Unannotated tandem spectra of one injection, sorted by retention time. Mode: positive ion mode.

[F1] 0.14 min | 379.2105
149.022 / 130,
172.944 / 125,
196.940 / 56,
198.955 / 55,
214.954 / 999,
232.963 / 186,
256.964 / 335,
257.000 / 81,
258.939 / 55,
258.959 / 200,
274.972 / 141,
275.008 / 58,
276.974 / 65,
293.031 / 48

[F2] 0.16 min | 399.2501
130.890 / 75,
174.945 / 71,
199.072 / 228,
213.053 / 126,
214.953 / 134,
216.989 / 121,
256.963 / 529,
274.970 / 116,
299.157 / 429,
338.968 / 999,
356.968 / 71,
356.985 / 146,
362.865 / 71,
399.246 / 916

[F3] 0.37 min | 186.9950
104.993 / 999,
112.896 / 910,
186.995 / 219

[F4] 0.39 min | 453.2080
112.896 / 210,
114.893 / 495,
116.893 / 100,
136.940 / 141,
138.940 / 99,
214.842 / 75,
270.830 / 78,
272.828 / 173,
292.876 / 185,
294.873 / 371,
296.870 / 209,
392.855 / 136,
392.980 / 76,
453.209 / 999

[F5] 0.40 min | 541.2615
112.895 / 107,
114.893 / 249,
136.939 / 162,
218.943 / 87,
276.900 / 94,
278.900 / 387,
294.873 / 359,
294.927 / 81,
300.943 / 101,
376.872 / 72,
376.932 / 167,
442.904 / 176,
458.880 / 241,
541.260 / 999

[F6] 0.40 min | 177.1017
80.046 / 999,
93.032 / 70,
98.056 / 283,
98.973 / 99,
116.880 / 31,
118.061 / 95,
120.076 / 48,
135.073 / 76,
136.062 / 220,
146.048 / 167,
159.077 / 82

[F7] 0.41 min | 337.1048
112.895 / 177,
114.892 / 205,
136.939 / 352,
136.974 / 35,
138.938 / 682,
140.935 / 137,
180.964 / 36,
236.915 / 459,
238.914 / 279,
239.096 / 42,
254.854 / 241,
254.974 / 91,
262.754 / 125,
337.106 / 999

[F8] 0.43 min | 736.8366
112.896 / 243,
114.894 / 219,
294.870 / 632,
310.846 / 206,
316.920 / 266,
318.913 / 306,
360.723 / 222,
454.881 / 221,
458.881 / 270,
556.857 / 999,
556.902 / 214,
578.887 / 281,
638.858 / 283,
736.844 / 269

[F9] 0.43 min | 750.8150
112.897 / 161,
136.940 / 164,
234.916 / 156,
276.902 / 146,
292.875 / 999,
316.917 / 251,
332.899 / 116,
456.878 / 119,
472.855 / 634,
488.819 / 132,
554.864 / 404,
570.837 / 630,
652.833 / 621,
750.808 / 754

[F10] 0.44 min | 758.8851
136.941 / 224,
218.941 / 276,
300.947 / 431,
316.922 / 497,
398.925 / 338,
464.951 / 224,
480.927 / 859,
496.900 / 282,
562.762 / 149,
578.884 / 209,
578.905 / 586,
594.882 / 165,
660.916 / 348,
758.879 / 999

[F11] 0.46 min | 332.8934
136.940 / 999,
176.877 / 26,
234.917 / 626,
332.895 / 182

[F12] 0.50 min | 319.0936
94.930 / 79,
136.939 / 137,
138.939 / 219,
160.901 / 39,
176.874 / 24,
218.944 / 60,
220.941 / 102,
220.966 / 14,
221.038 / 24,
236.916 / 51,
236.944 / 18,
259.063 / 14,
274.910 / 98,
319.095 / 999

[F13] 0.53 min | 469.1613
114.895 / 60,
160.902 / 34,
332.140 / 42,
386.931 / 26,
387.125 / 26,
396.103 / 86,
406.951 / 201,
408.985 / 94,
415.302 / 41,
432.937 / 21,
433.331 / 21,
451.166 / 42,
452.164 / 282,
469.162 / 999

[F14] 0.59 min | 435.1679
107.087 / 107,
117.071 / 79,
119.086 / 453,
120.088 / 406,
121.098 / 94,
135.023 / 73,
135.080 / 292,
136.083 / 160,
165.030 / 106,
183.037 / 130,
228.998 / 115,
417.214 / 639,
418.222 / 999,
435.167 / 705

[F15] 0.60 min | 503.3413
88.081 / 60,
88.114 / 999,
89.117 / 276,
119.088 / 33,
415.213 / 49

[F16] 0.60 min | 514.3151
100.114 / 178,
119.086 / 64,
124.991 / 45,
135.084 / 42,
277.085 / 19,
278.081 / 19,
320.081 / 21,
380.104 / 28,
415.210 / 201,
453.160 / 25,
454.156 / 79,
454.169 / 57,
472.177 / 38,
514.317 / 999

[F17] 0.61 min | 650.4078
119.086 / 146,
133.062 / 54,
135.082 / 39,
219.174 / 989,
281.133 / 52,
413.894 / 42,
415.212 / 816,
416.214 / 42,
417.211 / 21,
432.241 / 327,
437.202 / 119,
453.168 / 187,
590.070 / 50,
650.403 / 999

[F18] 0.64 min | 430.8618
91.054 / 27,
119.085 / 999,
133.060 / 32,
135.077 / 65,
135.084 / 306,
147.065 / 68,
216.127 / 276,
279.124 / 188,
281.131 / 551,
395.282 / 168,
413.204 / 115,
415.201 / 536

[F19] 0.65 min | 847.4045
119.086 / 178,
120.089 / 43,
135.080 / 50,
281.139 / 84,
282.141 / 36,
295.117 / 21,
415.212 / 999,
416.216 / 876,
432.238 / 392,
433.242 / 362

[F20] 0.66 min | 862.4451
119.084 / 86,
135.082 / 38,
281.136 / 90,
297.133 / 142,
413.194 / 30,
415.211 / 999,
416.217 / 113,
431.207 / 192,
432.236 / 418,
448.234 / 165,
453.169 / 71,
454.167 / 44,
800.188 / 29,
862.445 / 234

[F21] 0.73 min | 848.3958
119.086 / 186,
120.089 / 66,
135.081 / 41,
281.139 / 65,
282.142 / 50,
283.144 / 21,
415.212 / 669,
416.215 / 999,
417.218 / 595,
432.237 / 288,
433.241 / 410,
434.244 / 230

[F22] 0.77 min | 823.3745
409.171 / 75,
409.190 / 25,
437.191 / 999,
453.163 / 124,
454.170 / 30,
455.167 / 48,
823.371 / 357

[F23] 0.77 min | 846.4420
119.087 / 111,
135.081 / 31,
281.139 / 76,
415.211 / 999,
432.238 / 316,
846.440 / 112

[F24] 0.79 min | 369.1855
83.050 / 135,
175.016 / 92,
257.062 / 323,
309.180 / 61,
313.120 / 998,
369.183 / 999

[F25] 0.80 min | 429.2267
105.066 / 35,
119.089 / 674,
133.102 / 816,
149.094 / 41,
309.131 / 179,
323.124 / 183,
369.001 / 326,
429.221 / 999

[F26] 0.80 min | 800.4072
119.087 / 121,
135.082 / 59,
281.139 / 69,
295.122 / 23,
313.116 / 147,
369.183 / 459,
384.965 / 35,
386.207 / 205,
415.209 / 999,
432.235 / 373,
437.191 / 28,
453.165 / 42,
800.408 / 110

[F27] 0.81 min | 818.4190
119.086 / 56,
281.136 / 36,
331.131 / 127,
368.000 / 26,
387.191 / 999,
397.195 / 27,
404.220 / 230,
415.210 / 574,
429.092 / 23,
432.237 / 181,
801.384 / 31,
818.424 / 215

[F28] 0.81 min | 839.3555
425.147 / 327,
453.167 / 999,
839.350 / 245

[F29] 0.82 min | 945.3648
453.167 / 125,
474.152 / 54,
531.166 / 999,
531.223 / 25,
533.159 / 41

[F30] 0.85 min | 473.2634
59.063 / 378,
409.178 / 33,
413.029 / 9,
471.759 / 17,
473.264 / 999

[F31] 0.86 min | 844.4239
119.085 / 80,
133.066 / 36,
135.080 / 24,
263.131 / 74,
279.124 / 205,
281.137 / 62,
295.114 / 25,
395.180 / 27,
413.196 / 637,
415.211 / 999,
430.224 / 177,
432.237 / 270,
453.169 / 32,
844.432 / 183

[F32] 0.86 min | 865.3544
415.208 / 21,
437.200 / 73,
451.153 / 519,
451.205 / 132,
453.168 / 999,
865.360 / 118

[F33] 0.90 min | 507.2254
165.037 / 27,
175.023 / 41,
227.052 / 28,
231.074 / 32,
321.030 / 34,
331.129 / 452,
339.252 / 119,
377.094 / 186,
387.196 / 160,
395.105 / 238,
401.976 / 38,
433.152 / 176,
447.255 / 40,
451.168 / 999

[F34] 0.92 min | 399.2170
119.086 / 999,
120.087 / 161,
147.080 / 75,
157.100 / 146,
199.074 / 131,
220.127 / 218,
235.148 / 244,
235.159 / 93,
256.961 / 483,
294.966 / 80,
299.165 / 214,
338.958 / 185,
338.973 / 381,
399.218 / 414

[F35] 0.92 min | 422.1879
147.121 / 31,
175.006 / 34,
175.019 / 68,
293.032 / 223,
349.096 / 758,
349.117 / 32,
405.160 / 999

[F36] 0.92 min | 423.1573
214.047 / 8,
214.990 / 8,
284.023 / 19,
293.028 / 54,
346.015 / 105,
346.042 / 16,
349.101 / 11,
350.098 / 138,
406.161 / 90,
423.155 / 999

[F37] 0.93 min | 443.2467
59.064 / 321,
119.084 / 257,
145.097 / 45,
147.115 / 271,
194.921 / 79,
239.080 / 29,
321.134 / 51,
339.006 / 35,
389.343 / 37,
443.251 / 999

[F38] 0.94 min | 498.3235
100.115 / 102,
102.127 / 682,
372.958 / 68,
390.985 / 70,
397.131 / 266,
401.265 / 79,
425.111 / 121,
437.186 / 172,
438.150 / 205,
438.190 / 168,
438.204 / 209,
481.163 / 422,
481.241 / 310,
498.322 / 999

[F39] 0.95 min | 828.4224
119.087 / 262,
217.124 / 55,
247.132 / 61,
263.127 / 174,
281.135 / 39,
397.199 / 901,
413.194 / 34,
414.227 / 999,
415.211 / 760,
416.250 / 46,
432.241 / 391,
438.195 / 61,
453.170 / 42,
460.278 / 48

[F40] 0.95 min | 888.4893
119.086 / 333,
161.128 / 70,
261.111 / 517,
263.126 / 449,
397.200 / 102,
415.213 / 258,
432.239 / 102,
439.245 / 999,
456.259 / 88,
457.258 / 487,
474.283 / 874,
546.174 / 110,
770.379 / 65,
888.491 / 474

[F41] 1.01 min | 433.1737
107.087 / 92,
108.085 / 42,
119.085 / 764,
120.089 / 243,
129.051 / 30,
133.065 / 37,
134.069 / 58,
135.080 / 217,
136.082 / 95,
281.139 / 143,
282.141 / 103,
415.211 / 297,
416.215 / 999,
433.172 / 217

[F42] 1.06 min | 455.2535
59.063 / 621,
290.866 / 150,
455.255 / 999

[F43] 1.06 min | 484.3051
88.077 / 72,
88.114 / 999,
331.264 / 116,
385.345 / 112,
389.348 / 435,
403.343 / 77,
403.361 / 326,
413.334 / 116,
431.354 / 590,
449.362 / 375,
467.119 / 82,
467.371 / 243,
467.392 / 137,
484.302 / 598

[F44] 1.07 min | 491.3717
253.195 / 178,
285.242 / 189,
286.246 / 190,
311.187 / 247,
371.206 / 189,
371.230 / 270,
377.336 / 680,
387.254 / 165,
394.352 / 278,
405.267 / 169,
432.215 / 999,
455.357 / 299,
473.355 / 305,
473.375 / 396

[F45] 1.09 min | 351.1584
119.083 / 39,
133.026 / 79,
133.063 / 54,
149.022 / 58,
157.108 / 44,
159.080 / 45,
193.065 / 444,
202.078 / 67,
221.096 / 132,
231.080 / 105,
233.065 / 72,
259.079 / 152,
277.084 / 999,
319.220 / 95

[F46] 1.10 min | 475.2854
111.047 / 121,
119.087 / 440,
120.088 / 503,
135.084 / 118,
161.135 / 371,
256.967 / 245,
261.109 / 370,
262.123 / 165,
264.131 / 454,
414.940 / 207,
414.961 / 155,
440.245 / 320,
457.274 / 163,
458.258 / 999

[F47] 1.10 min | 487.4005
73.078 / 146,
88.113 / 114,
133.071 / 197,
263.231 / 119,
281.251 / 368,
299.264 / 422,
339.113 / 224,
392.355 / 338,
416.356 / 398,
434.372 / 999,
452.394 / 155,
470.192 / 696,
470.226 / 352,
470.255 / 264

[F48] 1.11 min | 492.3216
59.060 / 26,
104.107 / 50,
124.998 / 38,
184.073 / 399,
249.140 / 36,
251.045 / 377,
307.110 / 245,
358.220 / 86,
363.172 / 999,
419.231 / 514,
474.293 / 271,
475.214 / 123,
475.256 / 74,
475.293 / 806

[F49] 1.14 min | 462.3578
119.087 / 266,
147.058 / 253,
223.170 / 861,
341.003 / 193,
341.029 / 193,
402.201 / 239,
409.311 / 774,
420.220 / 285,
421.187 / 999,
427.313 / 503,
429.082 / 973,
445.118 / 917,
445.146 / 367,
445.335 / 477

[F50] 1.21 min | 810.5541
133.085 / 19,
207.102 / 14,
263.127 / 68,
291.233 / 24,
397.201 / 629,
414.226 / 34,
793.530 / 112,
810.556 / 999

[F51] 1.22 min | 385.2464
59.062 / 682,
119.086 / 167,
133.063 / 130,
385.251 / 999

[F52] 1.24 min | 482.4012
86.098 / 41,
104.108 / 192,
125.000 / 55,
166.061 / 23,
184.074 / 999,
283.178 / 22,
299.260 / 60,
405.238 / 27,
429.352 / 32,
447.342 / 51,
464.314 / 287,
465.360 / 33,
482.401 / 25

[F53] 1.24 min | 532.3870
89.062 / 20,
104.107 / 23,
184.071 / 18,
233.186 / 33,
244.167 / 27,
262.182 / 24,
277.216 / 33,
403.231 / 43,
473.209 / 107,
476.244 / 18,
489.247 / 23,
514.386 / 28,
515.355 / 127,
532.394 / 999

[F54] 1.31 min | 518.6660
184.074 / 999,
322.276 / 254,
415.227 / 635,
421.343 / 320,
438.379 / 415,
455.184 / 181,
459.242 / 303,
483.269 / 249,
500.384 / 317,
501.237 / 190,
501.262 / 444,
501.410 / 570,
502.334 / 190,
516.294 / 193

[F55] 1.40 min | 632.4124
59.064 / 999,
184.079 / 488,
397.208 / 220,
486.264 / 163,
496.351 / 246,
507.247 / 332,
518.297 / 504,
518.737 / 252,
544.332 / 172,
545.340 / 344,
558.281 / 261,
572.268 / 176,
574.334 / 353,
597.411 / 360

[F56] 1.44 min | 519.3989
146.982 / 298,
184.076 / 72,
313.272 / 108,
314.279 / 427,
336.259 / 34,
399.184 / 44,
458.768 / 32,
459.193 / 59,
459.251 / 255,
460.251 / 999,
496.336 / 41,
501.392 / 117,
517.662 / 28,
519.402 / 115

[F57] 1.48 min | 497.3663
86.097 / 24,
124.999 / 46,
184.073 / 999,
185.076 / 283,
479.330 / 73

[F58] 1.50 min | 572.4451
88.113 / 219,
104.104 / 48,
124.999 / 32,
179.145 / 25,
184.071 / 378,
185.079 / 64,
186.085 / 26,
239.160 / 48,
497.325 / 70,
519.386 / 43,
537.396 / 29,
554.364 / 162,
554.431 / 44,
572.445 / 999

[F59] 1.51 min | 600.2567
59.063 / 274,
184.077 / 42,
479.172 / 114,
479.198 / 239,
518.320 / 36,
600.259 / 999

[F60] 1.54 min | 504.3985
89.060 / 48,
121.064 / 45,
133.085 / 67,
165.090 / 43,
248.209 / 42,
291.230 / 48,
292.235 / 64,
293.236 / 78,
359.205 / 35,
360.208 / 140,
361.211 / 228,
363.289 / 138,
486.350 / 59,
487.353 / 999

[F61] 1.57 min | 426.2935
85.027 / 658,
100.112 / 999,
161.097 / 181

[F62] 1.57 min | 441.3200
89.058 / 110,
121.065 / 30,
133.086 / 237,
147.083 / 57,
165.087 / 54,
165.096 / 60,
191.143 / 52,
209.118 / 108,
247.200 / 143,
271.152 / 31,
291.230 / 171,
307.081 / 33,
315.180 / 429,
441.318 / 999

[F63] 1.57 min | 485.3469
88.113 / 195,
89.065 / 37,
89.116 / 55,
121.061 / 43,
165.097 / 176,
247.206 / 61,
261.074 / 32,
261.115 / 189,
291.091 / 233,
359.201 / 204,
359.220 / 111,
425.167 / 869,
485.344 / 999

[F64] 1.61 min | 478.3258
163.016 / 42,
183.039 / 29,
184.050 / 29,
229.000 / 43,
263.242 / 20,
337.273 / 88,
405.109 / 59,
419.239 / 19,
419.260 / 65,
436.170 / 134,
460.282 / 84,
461.187 / 45,
461.355 / 26,
478.325 / 999

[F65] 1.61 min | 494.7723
104.107 / 226,
165.033 / 210,
183.034 / 95,
183.052 / 63,
184.077 / 159,
229.005 / 611,
435.164 / 968,
458.367 / 200,
458.396 / 150,
459.340 / 150,
477.215 / 999,
477.328 / 51

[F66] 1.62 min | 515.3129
86.096 / 17,
104.109 / 125,
162.946 / 26,
184.074 / 20,
240.103 / 22,
313.272 / 32,
419.187 / 18,
419.246 / 17,
431.184 / 50,
475.215 / 31,
478.263 / 32,
478.329 / 167,
485.772 / 56,
515.313 / 999

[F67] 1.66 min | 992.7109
184.074 / 112,
478.329 / 76,
479.329 / 70,
496.338 / 999,
497.342 / 953,
600.440 / 78

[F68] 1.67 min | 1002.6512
104.108 / 13,
184.071 / 7,
459.247 / 10,
496.339 / 78,
497.339 / 11,
510.347 / 15,
518.320 / 27,
534.297 / 33,
754.979 / 9,
910.523 / 16,
991.672 / 109,
992.658 / 21,
992.704 / 9,
1002.649 / 999

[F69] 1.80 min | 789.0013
104.108 / 83,
184.073 / 88,
434.278 / 40,
504.354 / 45,
510.368 / 56,
522.356 / 123,
523.362 / 96,
528.314 / 40,
541.326 / 77,
541.837 / 87,
544.327 / 58,
544.344 / 32,
546.317 / 26,
788.996 / 999

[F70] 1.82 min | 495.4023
59.061 / 51,
183.038 / 120,
229.006 / 235,
233.189 / 68,
295.239 / 76,
389.197 / 175,
435.144 / 185,
435.191 / 93,
436.171 / 325,
441.388 / 140,
459.373 / 262,
477.384 / 437,
478.215 / 999,
495.400 / 628

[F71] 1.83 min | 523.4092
86.098 / 49,
104.108 / 230,
105.111 / 64,
125.000 / 75,
166.062 / 20,
184.073 / 999,
185.076 / 288,
258.110 / 30,
340.293 / 63,
446.274 / 33,
505.347 / 477,
521.676 / 34

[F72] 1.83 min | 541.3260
104.108 / 79,
184.073 / 29,
219.170 / 33,
321.205 / 34,
339.290 / 29,
445.202 / 21,
457.207 / 54,
475.213 / 25,
501.237 / 29,
504.271 / 25,
504.344 / 128,
505.426 / 27,
511.793 / 31,
541.327 / 999

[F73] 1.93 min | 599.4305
319.193 / 999,
337.204 / 230,
470.224 / 25,
526.285 / 33,
599.432 / 592

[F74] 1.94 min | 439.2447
107.085 / 31,
119.084 / 83,
133.064 / 46,
133.103 / 33,
135.080 / 87,
159.117 / 49,
161.133 / 50,
207.100 / 60,
263.125 / 98,
305.172 / 79,
319.194 / 999,
337.205 / 205,
379.215 / 154,
439.246 / 606

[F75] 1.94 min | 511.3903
86.097 / 48,
104.107 / 199,
105.111 / 52,
124.999 / 64,
166.062 / 25,
184.073 / 999,
185.076 / 278,
328.292 / 47,
434.274 / 31,
493.346 / 431,
509.720 / 26

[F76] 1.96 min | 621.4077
104.109 / 14,
184.075 / 170,
341.181 / 79,
481.345 / 68,
497.090 / 40,
517.163 / 51,
517.190 / 20,
561.204 / 21,
561.266 / 32,
561.309 / 32,
561.401 / 53,
568.449 / 21,
604.245 / 33,
621.410 / 999

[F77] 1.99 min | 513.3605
104.107 / 23,
184.074 / 74,
185.075 / 37,
186.078 / 44,
393.177 / 22,
457.150 / 999,
495.351 / 41,
513.361 / 525

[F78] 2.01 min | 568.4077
104.107 / 29,
184.073 / 108,
492.344 / 63,
510.353 / 999,
568.405 / 104

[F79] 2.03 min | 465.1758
83.053 / 120,
113.004 / 372,
117.007 / 142,
195.040 / 298,
213.052 / 999,
223.149 / 98,
229.005 / 133,
235.141 / 59,
259.010 / 757,
259.022 / 247,
409.112 / 266,
429.336 / 181,
447.344 / 139

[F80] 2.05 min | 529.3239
104.108 / 111,
162.946 / 17,
240.100 / 42,
316.945 / 17,
327.290 / 44,
445.201 / 34,
463.222 / 20,
469.163 / 25,
470.270 / 45,
473.123 / 129,
492.341 / 145,
492.373 / 20,
499.786 / 23,
529.328 / 999

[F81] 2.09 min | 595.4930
184.074 / 804,
185.077 / 153,
405.369 / 201,
463.374 / 136,
475.301 / 120,
498.089 / 151,
508.381 / 287,
535.356 / 127,
541.460 / 136,
542.468 / 144,
559.472 / 543,
560.472 / 468,
577.481 / 999,
595.490 / 465

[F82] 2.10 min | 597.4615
184.072 / 252,
406.373 / 67,
477.182 / 208,
477.247 / 177,
510.354 / 999,
535.292 / 121,
535.316 / 132,
537.212 / 187,
537.267 / 254,
537.296 / 232,
537.331 / 138,
561.464 / 147,
579.500 / 298,
580.242 / 92

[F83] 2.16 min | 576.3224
88.077 / 10,
88.113 / 252,
119.086 / 167,
133.065 / 30,
235.148 / 10,
243.103 / 9,
263.129 / 51,
307.114 / 12,
307.129 / 9,
397.196 / 48,
411.179 / 32,
433.158 / 8,
531.272 / 292,
576.327 / 999

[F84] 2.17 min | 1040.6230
492.338 / 26,
508.369 / 113,
509.379 / 165,
510.356 / 999,
533.281 / 42,
534.283 / 35,
546.344 / 31,
551.302 / 35,
1040.632 / 283

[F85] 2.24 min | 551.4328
119.086 / 263,
120.088 / 113,
237.163 / 100,
238.166 / 105,
295.196 / 605,
298.138 / 63,
309.128 / 43,
310.133 / 39,
313.206 / 336,
399.206 / 66,
400.212 / 66,
413.191 / 47,
534.283 / 999,
551.433 / 446

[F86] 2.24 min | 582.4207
184.073 / 366,
260.033 / 22,
300.057 / 23,
522.373 / 71,
524.369 / 999,
547.429 / 21,
553.252 / 21,
582.428 / 136

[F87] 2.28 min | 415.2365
119.083 / 39,
256.959 / 52,
295.194 / 999,
295.215 / 56,
296.190 / 45,
303.097 / 45,
313.204 / 642,
331.222 / 95,
355.210 / 144,
355.226 / 42,
373.229 / 69,
415.232 / 40

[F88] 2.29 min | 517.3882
195.117 / 27,
237.146 / 164,
237.169 / 50,
239.159 / 38,
297.126 / 27,
301.211 / 20,
303.237 / 27,
321.239 / 65,
349.045 / 14,
405.122 / 214,
415.201 / 40,
457.283 / 58,
461.183 / 224,
517.382 / 999

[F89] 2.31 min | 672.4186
295.194 / 174,
313.204 / 132,
489.348 / 266,
543.332 / 143,
543.840 / 525,
551.441 / 147,
552.430 / 285,
559.049 / 149,
611.438 / 69,
612.443 / 69,
613.326 / 121,
613.355 / 199,
634.440 / 79,
672.414 / 999

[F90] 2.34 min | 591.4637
59.063 / 200,
59.074 / 27,
177.114 / 30,
325.245 / 23,
339.251 / 50,
472.300 / 84,
531.372 / 67,
531.387 / 117,
556.400 / 31,
556.449 / 55,
573.450 / 31,
574.341 / 23,
574.456 / 77,
591.459 / 999

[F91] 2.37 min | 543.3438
86.099 / 13,
104.107 / 105,
162.947 / 15,
316.949 / 13,
341.307 / 54,
447.217 / 27,
447.281 / 12,
459.217 / 34,
477.229 / 22,
503.247 / 21,
506.288 / 32,
506.360 / 164,
513.808 / 58,
543.343 / 999

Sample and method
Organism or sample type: Homo sapiens
This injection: clinical group: control; material: plasma
Study: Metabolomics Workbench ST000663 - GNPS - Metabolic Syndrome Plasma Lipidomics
